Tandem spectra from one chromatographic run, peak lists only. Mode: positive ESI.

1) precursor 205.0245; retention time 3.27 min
(84.961,100)
(98.987,65)
(102.970,18)
(103.054,6)
(116.996,32)
(120.978,8)
(131.048,7)
(135.007,43)
(139.039,5)
(144.993,31)
(153.020,6)
(156.972,7)
(158.994,5)
(163.003,29)
(174.984,29)
(181.013,10)
(184.969,8)

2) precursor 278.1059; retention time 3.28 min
(84.961,4)
(97.067,3)
(115.056,5)
(172.079,6)
(177.024,3)
(189.054,5)
(190.088,4)
(198.931,15)
(216.940,22)
(217.942,3)
(233.968,5)
(234.951,100)
(235.952,10)
(236.950,5)
(248.943,3)
(252.963,36)
(253.965,4)
(258.965,4)

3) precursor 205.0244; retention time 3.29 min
(84.960,100)
(98.987,45)
(102.971,18)
(103.054,10)
(116.997,32)
(120.980,6)
(131.049,10)
(135.008,21)
(144.992,21)
(145.993,3)
(153.021,10)
(156.974,7)
(163.004,14)
(174.985,13)
(181.013,7)
(184.969,4)

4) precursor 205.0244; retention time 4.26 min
(84.961,100)
(85.965,4)
(98.988,45)
(102.970,12)
(116.997,21)
(120.981,4)
(135.008,22)
(144.992,25)
(153.019,6)
(163.001,28)
(174.982,6)
(181.012,8)
(184.972,4)

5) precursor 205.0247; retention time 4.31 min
(56.969,4)
(84.961,100)
(98.987,53)
(102.971,22)
(116.997,34)
(120.957,4)
(120.980,6)
(135.007,21)
(144.993,25)
(153.018,12)
(163.003,27)
(174.986,8)
(181.011,8)

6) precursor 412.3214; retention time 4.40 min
(135.117,8)
(147.117,5)
(175.146,6)
(221.151,7)
(370.883,6)
(373.152,6)
(412.320,100)

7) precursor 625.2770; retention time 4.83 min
(190.999,10)
(209.006,16)
(233.009,20)
(251.018,17)
(414.301,15)
(463.199,10)
(481.218,7)
(505.215,7)
(523.229,8)
(540.008,13)
(541.231,16)
(542.232,8)
(558.016,7)
(565.243,13)
(583.254,58)
(584.254,18)
(622.029,100)
(623.029,32)

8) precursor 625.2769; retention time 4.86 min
(190.996,10)
(205.012,9)
(209.008,14)
(233.007,17)
(251.021,14)
(293.031,12)
(435.204,7)
(463.201,13)
(477.997,8)
(481.217,9)
(523.224,7)
(540.017,8)
(541.235,12)
(565.238,8)
(583.256,61)
(584.262,20)
(622.027,100)
(623.030,30)

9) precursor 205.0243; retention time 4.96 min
(84.961,100)
(98.987,62)
(101.988,4)
(102.970,19)
(116.997,35)
(120.983,7)
(135.008,22)
(138.994,5)
(144.993,39)
(153.019,8)
(163.003,32)
(174.984,4)
(181.010,13)

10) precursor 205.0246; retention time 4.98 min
(81.962,3)
(84.961,100)
(98.987,40)
(102.970,21)
(116.997,26)
(120.980,7)
(134.988,5)
(135.008,20)
(138.992,3)
(144.992,27)
(153.018,11)
(163.004,27)
(174.985,8)
(181.015,11)

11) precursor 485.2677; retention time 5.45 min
(103.041,4)
(162.112,100)
(163.115,10)
(324.169,6)
(342.179,2)
(426.198,12)
(427.198,5)

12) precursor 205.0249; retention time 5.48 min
(84.961,100)
(98.986,53)
(102.971,22)
(116.998,34)
(120.980,6)
(135.008,34)
(144.993,27)
(153.018,15)
(163.002,14)
(174.987,4)
(181.016,9)

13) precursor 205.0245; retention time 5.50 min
(84.960,100)
(98.987,65)
(102.971,19)
(116.997,31)
(120.980,5)
(135.010,19)
(144.992,30)
(153.020,11)
(163.001,23)
(181.014,9)

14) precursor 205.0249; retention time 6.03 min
(84.960,100)
(98.987,46)
(102.970,8)
(105.043,6)
(116.997,33)
(120.982,6)
(135.008,29)
(144.991,26)
(153.018,5)
(163.001,24)
(181.013,15)
(197.013,6)

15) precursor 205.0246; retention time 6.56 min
(84.961,100)
(98.987,65)
(102.970,21)
(116.997,45)
(120.983,5)
(135.008,22)
(144.992,24)
(153.021,10)
(163.002,20)
(181.012,12)

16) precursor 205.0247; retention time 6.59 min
(84.961,100)
(98.988,42)
(102.970,23)
(116.997,30)
(120.978,5)
(135.007,13)
(144.992,18)
(153.016,4)
(163.003,12)
(181.012,5)

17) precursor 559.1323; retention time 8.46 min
(90.976,5)
(240.915,10)
(559.131,100)

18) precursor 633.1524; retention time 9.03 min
(158.965,4)
(226.951,13)
(337.028,2)
(337.104,100)
(338.108,14)
(633.152,41)

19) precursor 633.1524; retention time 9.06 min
(90.976,3)
(158.965,6)
(226.952,16)
(337.054,4)
(337.105,100)
(338.108,17)
(339.112,4)
(633.150,67)

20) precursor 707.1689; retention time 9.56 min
(158.961,4)
(226.948,7)
(390.851,6)
(530.762,5)
(705.508,4)
(707.170,100)

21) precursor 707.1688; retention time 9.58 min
(158.965,8)
(226.952,16)
(390.856,9)
(430.848,7)
(458.842,6)
(482.775,5)
(498.835,5)
(644.011,7)
(707.167,100)

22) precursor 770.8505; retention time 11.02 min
(129.986,3)
(158.964,17)
(216.920,2)
(226.951,100)
(256.962,3)
(265.964,2)
(294.939,10)
(362.926,21)
(363.930,3)
(430.913,10)

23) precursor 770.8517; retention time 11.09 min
(90.977,5)
(158.964,17)
(216.918,3)
(226.951,100)
(227.957,5)
(265.963,3)
(294.940,10)
(362.926,26)
(430.914,16)
(498.904,3)

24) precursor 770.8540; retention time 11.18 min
(90.976,6)
(129.989,3)
(158.965,12)
(226.951,100)
(227.954,3)
(256.962,3)
(265.958,4)
(294.937,6)
(362.927,24)
(363.927,2)
(430.914,16)
(498.903,3)

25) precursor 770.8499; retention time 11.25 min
(90.977,4)
(149.019,2)
(158.963,20)
(163.031,3)
(226.952,100)
(227.956,4)
(256.960,3)
(265.963,5)
(294.937,9)
(304.974,2)
(362.927,24)
(430.916,13)
(498.901,3)

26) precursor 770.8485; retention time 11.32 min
(90.977,6)
(158.965,19)
(226.950,100)
(227.948,3)
(265.961,5)
(294.939,8)
(362.925,24)
(430.913,13)

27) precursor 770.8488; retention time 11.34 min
(90.978,5)
(158.964,19)
(226.951,100)
(227.957,6)
(265.960,2)
(294.940,7)
(362.928,26)
(430.914,12)

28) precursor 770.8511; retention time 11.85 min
(90.977,6)
(158.964,20)
(226.951,100)
(227.954,4)
(256.960,3)
(294.939,9)
(362.925,20)
(363.930,3)
(430.915,14)

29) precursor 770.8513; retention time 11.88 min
(90.977,6)
(158.964,22)
(226.951,100)
(227.953,3)
(256.964,3)
(265.962,3)
(294.940,7)
(362.928,26)
(363.934,3)
(430.914,16)
(431.913,3)
(498.893,2)

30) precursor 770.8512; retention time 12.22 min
(90.976,7)
(158.964,20)
(216.925,3)
(226.952,100)
(227.955,6)
(288.921,14)
(294.940,6)
(350.898,2)
(360.881,2)
(362.926,19)
(424.894,4)
(430.917,12)
(431.910,2)
(498.905,3)

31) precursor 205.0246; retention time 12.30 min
(84.961,100)
(98.987,48)
(102.971,23)
(116.997,32)
(120.981,8)
(132.970,3)
(135.008,23)
(138.988,2)
(144.993,19)
(153.018,9)
(163.003,22)
(181.013,9)

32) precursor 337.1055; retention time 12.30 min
(84.961,10)
(140.918,3)
(158.928,29)
(176.938,22)
(186.922,19)
(194.947,16)
(204.934,18)
(214.918,41)
(218.912,3)
(222.943,24)
(232.928,56)
(234.928,3)
(236.922,5)
(250.939,100)
(251.942,3)
(252.938,4)
(268.949,6)
(337.106,15)

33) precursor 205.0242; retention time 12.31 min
(84.961,100)
(98.987,53)
(102.970,21)
(116.997,32)
(120.980,7)
(135.007,19)
(144.992,27)
(153.018,8)
(163.002,20)
(181.014,11)

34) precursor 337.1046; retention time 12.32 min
(84.960,15)
(102.973,4)
(140.917,6)
(158.928,30)
(176.937,20)
(186.923,13)
(194.948,17)
(204.935,16)
(214.918,38)
(222.944,24)
(232.929,58)
(236.922,3)
(250.939,100)
(251.942,4)
(252.941,4)
(254.931,4)
(268.946,11)
(337.103,14)

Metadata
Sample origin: Homo sapiens
Mass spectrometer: impact
Study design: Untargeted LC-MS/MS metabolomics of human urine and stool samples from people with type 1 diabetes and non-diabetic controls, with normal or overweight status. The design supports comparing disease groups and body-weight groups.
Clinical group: type 1 diabetes
Method: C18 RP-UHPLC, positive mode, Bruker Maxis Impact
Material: Urine
Title: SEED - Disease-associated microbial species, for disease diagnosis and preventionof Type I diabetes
